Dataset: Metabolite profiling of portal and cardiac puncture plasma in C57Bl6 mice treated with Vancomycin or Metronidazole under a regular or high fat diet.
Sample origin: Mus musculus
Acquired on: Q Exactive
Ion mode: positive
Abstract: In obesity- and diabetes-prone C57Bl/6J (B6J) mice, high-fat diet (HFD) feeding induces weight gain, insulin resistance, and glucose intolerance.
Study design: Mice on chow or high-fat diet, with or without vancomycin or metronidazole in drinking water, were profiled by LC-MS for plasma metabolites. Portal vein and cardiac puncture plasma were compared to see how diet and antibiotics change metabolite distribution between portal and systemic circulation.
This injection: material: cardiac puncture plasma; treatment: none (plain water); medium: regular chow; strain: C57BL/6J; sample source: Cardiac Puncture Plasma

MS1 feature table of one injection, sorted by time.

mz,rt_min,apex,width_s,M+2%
347.167,1.78,2.2e5,2,-
509.208,1.78,2.1e5,2,-
276.215,1.79,7.1e5,5,-
376.193,1.79,5.7e5,4,-
115.075,1.79,3.7e5,3,-
295.188,1.79,3.0e5,5,-
270.130,1.79,2.7e5,7,-
268.152,1.79,1.8e5,4,-
239.162,1.79,1.7e6,4,-
387.199,1.79,1.3e6,4,-
455.222,1.79,7.7e5,3,-
406.313,1.79,6.6e5,4,-
143.106,1.79,3.6e5,3,-
423.211,1.79,3.1e5,2,-
298.199,1.79,1.9e5,2,-
320.313,1.79,1.8e5,2,-
125.095,1.80,2.8e6,2,-
401.214,1.80,1.8e6,4,-
256.153,1.80,6.7e5,7,-
320.240,1.80,6.6e5,4,-
132.044,1.80,3.3e5,6,-
301.162,1.80,3.1e5,3,-
221.116,1.80,3.1e5,4,-
370.105,1.80,3.1e5,3,-
322.183,1.80,2.2e5,2,-
169.121,1.80,2.2e5,4,-
293.172,1.80,2.1e5,5,-
520.505,1.80,2.1e5,2,-
452.273,1.80,1.8e5,2,-
436.251,1.80,2.4e6,3,-
383.237,1.80,1.9e6,3,-
269.126,1.80,1.5e6,5,-
304.173,1.80,5.7e5,7,-
538.516,1.80,4.8e5,3,-
97.101,1.80,4.8e5,3,-
181.121,1.80,2.8e5,7,-
207.137,1.80,2.5e5,6,-
508.308,1.80,2.5e5,4,-
303.287,1.80,2.4e5,3,-
289.271,1.80,2.3e5,3,-
129.090,1.80,2.1e5,7,-
282.139,1.80,9.8e5,3,-
223.131,1.80,9.4e5,7,-
329.193,1.80,8.0e5,5,-
225.147,1.80,6.8e5,7,-
441.206,1.80,6.7e5,3,-
109.101,1.80,5.2e5,6,-
222.057,1.80,5.2e5,4,-
287.147,1.80,4.2e5,3,-
313.139,1.80,4.0e5,2,-
133.064,1.80,3.6e5,10,-
251.126,1.80,3.6e5,8,-
146.059,1.80,3.4e5,3,-
240.166,1.80,3.3e5,4,-
389.168,1.80,2.4e5,2,-
249.147,1.80,2.4e5,6,-
159.979,1.80,2.1e5,3,-
473.271,1.80,2.0e5,3,-
240.121,1.80,1.8e5,4,-
272.220,1.80,1.7e5,5,-
347.240,1.81,1.8e6,3,-
239.126,1.81,9.6e5,8,-
295.115,1.81,8.9e5,4,-
453.164,1.81,6.0e5,3,-
107.085,1.81,4.1e5,5,-
175.095,1.81,3.9e5,3,-
375.152,1.81,3.5e5,3,-
112.017,1.81,3.2e5,2,-
237.110,1.81,3.2e5,4,-
242.182,1.81,2.5e5,2,-
341.229,1.81,2.4e5,2,-
136.021,1.81,2.4e5,1,-
344.225,1.81,2.3e5,4,-
278.194,1.81,9.5e5,3,-
157.085,1.81,8.3e5,4,-
111.020,1.81,6.0e5,4,-
227.163,1.81,5.5e5,4,-
163.074,1.81,5.4e5,4,-
218.116,1.81,3.4e5,4,-
147.064,1.81,3.0e5,2,-
711.364,1.81,2.6e5,2,-
83.616,1.81,2.2e5,2,-
437.190,1.82,2.2e6,3,-
131.533,1.82,8.1e5,6,-
254.137,1.82,4.3e5,3,-
405.209,1.82,3.7e5,4,-
381.214,1.82,3.0e5,4,-
103.800,1.82,2.4e5,2,-
262.199,1.82,2.3e5,3,-
108.057,1.82,1.7e5,2,-
422.235,1.82,1.3e6,4,-
283.150,1.82,1.0e6,3,-
397.198,1.82,9.6e5,4,-
208.168,1.82,6.3e5,4,-
260.184,1.82,4.9e5,5,-
209.176,1.82,3.2e5,3,-
233.130,1.82,2.6e5,3,-
254.210,1.82,2.5e5,2,-
461.270,1.83,2.4e6,4,-
427.191,1.83,3.6e5,3,-
286.199,1.83,1.7e5,7,-
285.092,1.83,1.1e6,4,-
245.173,1.83,9.9e5,3,-
198.184,1.83,9.3e5,5,-
211.132,1.83,8.0e5,7,-
209.152,1.83,7.0e5,3,-
330.233,1.83,6.3e5,3,-
267.157,1.83,5.8e5,9,-
108.080,1.83,4.5e5,2,-
193.121,1.83,3.4e5,5,-
191.142,1.83,2.9e5,4,-
83.060,1.83,2.7e5,7,-
173.132,1.83,2.2e5,3,-
279.193,1.83,2.1e5,3,-
371.180,1.83,1.8e5,3,-
246.132,1.83,1.8e5,4,-
350.251,1.84,2.6e6,6,-
611.245,1.84,1.3e6,6,-
373.183,1.84,8.7e5,4,-
253.142,1.84,8.5e5,13,-
218.137,1.84,6.1e5,10,-
286.163,1.84,4.6e5,4,-
193.158,1.84,2.7e5,2,-
413.175,1.84,2.5e5,2,-
212.148,1.84,2.1e5,2,-
357.141,1.84,2.0e5,3,-
90.014,1.84,2.0e5,2,-
309.166,1.84,2.0e5,3,-
299.136,1.84,2.0e5,6,-
256.226,1.84,1.8e5,1,-
378.282,1.84,1.8e6,4,-
404.215,1.84,3.2e5,2,-
78.802,1.84,2.8e5,3,-
480.277,1.84,2.7e5,3,-
273.180,1.84,2.5e5,2,-
445.240,1.84,2.5e5,6,-
143.069,1.84,2.0e5,3,-
277.141,1.84,1.9e5,2,-
264.179,1.84,2.3e6,3,-
408.220,1.84,8.0e5,4,-
288.179,1.84,6.3e5,6,-
273.155,1.84,4.6e5,3,-
211.168,1.84,2.9e5,2,-
302.194,1.84,2.8e5,4,-
522.220,1.84,2.5e5,4,-
665.239,1.84,2.5e5,2,-
286.096,1.84,2.0e5,4,-
273.148,1.84,1.7e5,2,-
318.225,1.85,2.1e6,6,-
295.149,1.85,1.4e6,3,-
313.198,1.85,1.1e6,7,65
275.171,1.85,5.7e5,2,-
248.184,1.85,4.0e5,4,-
270.168,1.85,3.7e5,6,-
235.131,1.85,2.9e5,6,-
542.246,1.85,2.1e5,3,-
243.058,1.85,1.9e5,1,-
242.137,1.85,9.1e5,5,-
359.167,1.85,4.6e5,4,-
394.204,1.85,4.4e5,4,-
273.182,1.85,3.7e5,5,-
139.111,1.85,3.2e5,7,-
237.183,1.85,2.8e5,5,-
274.164,1.85,2.7e5,10,-
73.264,1.85,2.1e5,2,-
478.194,1.86,2.3e6,3,-
231.157,1.86,1.2e6,4,-
331.209,1.86,5.1e5,3,-
361.219,1.86,3.6e5,8,-
494.189,1.86,3.4e5,6,-
361.328,1.86,2.2e5,3,-
392.370,1.86,1.9e5,3,-
282.168,1.86,1.8e5,4,-
188.127,1.86,1.6e6,3,-
153.090,1.86,1.4e6,8,-
197.116,1.86,1.2e6,4,-
378.355,1.86,7.3e5,3,-
151.111,1.86,3.8e5,3,-
132.530,1.86,3.6e5,2,-
133.100,1.86,2.1e5,3,-
336.235,1.87,1.6e6,3,-
299.183,1.87,8.7e5,8,-
192.137,1.87,8.1e5,3,-
179.106,1.87,5.2e5,3,-
129.054,1.87,3.6e5,3,-
111.043,1.87,2.9e5,3,-
326.119,1.87,2.6e5,2,-
380.188,1.87,2.6e5,2,-
633.250,1.87,2.5e5,2,-
157.121,1.87,2.3e5,6,-
356.130,1.87,2.2e5,1,-
111.080,1.87,2.0e5,7,-
197.152,1.87,1.8e5,2,-
137.059,1.87,1.2e6,5,-
341.191,1.87,1.2e6,3,-
250.163,1.87,5.5e5,2,-
144.981,1.87,5.4e5,1,-
282.028,1.87,4.9e5,4,-
364.266,1.87,4.8e5,3,-
146.979,1.87,3.3e5,3,-
